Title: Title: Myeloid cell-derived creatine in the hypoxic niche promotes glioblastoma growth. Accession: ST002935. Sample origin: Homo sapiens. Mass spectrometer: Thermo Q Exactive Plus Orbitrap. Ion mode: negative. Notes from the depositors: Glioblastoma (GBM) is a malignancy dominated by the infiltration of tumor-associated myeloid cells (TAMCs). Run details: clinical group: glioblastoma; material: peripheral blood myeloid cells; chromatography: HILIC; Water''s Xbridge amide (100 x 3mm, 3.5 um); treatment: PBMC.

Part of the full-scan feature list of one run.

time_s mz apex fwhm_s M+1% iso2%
583 158.995 9.2e5 10 - -
583 265.075 3.6e5 17 - -
583 156.937 3.2e5 19 - -
585 61.018 2.0e6 8 - -
585 156.996 1.3e6 15 - -
587 60.017 4.1e6 43 - -
587 132.946 1.6e6 21 - -
587 116.072 1.2e6 21 - -
587 118.051 1.2e6 15 6 -
587 156.984 9.6e5 13 - -
587 216.028 6.1e5 11 - -
587 548.899 4.6e5 11 - -
587 156.939 4.5e5 17 - -
587 157.045 3.8e5 19 - -
587 157.000 3.5e5 15 - -
589 156.991 1.5e8 17 5 7
589 254.968 8.2e6 13 7 14
589 352.945 5.7e6 13 9 21
589 142.975 2.5e6 17 3 7
589 450.922 1.8e6 11 11 26
589 114.056 1.4e6 125 - -
589 310.935 1.1e6 15 - -
589 336.971 5.5e5 21 - -
589 408.912 4.7e5 13 11 34
589 134.943 4.5e5 21 - -
589 157.198 3.6e5 10 - -
591 73.030 3.7e5 216 - -
591 157.043 3.5e5 19 - -
593 60.017 3.6e6 8 - -
593 179.038 2.3e6 17 - -
593 119.017 9.2e5 17 6 -
593 221.031 3.3e5 13 - -
595 416.023 3.3e5 163 18 -
598 61.018 1.9e6 8 - -
598 96.970 3.1e5 8 - -
602 238.994 1.6e6 13 8 9
602 74.025 9.1e5 9 - -
602 278.987 4.2e5 8 - -
604 320.997 2.3e6 15 - -
604 128.035 1.3e6 80 - -
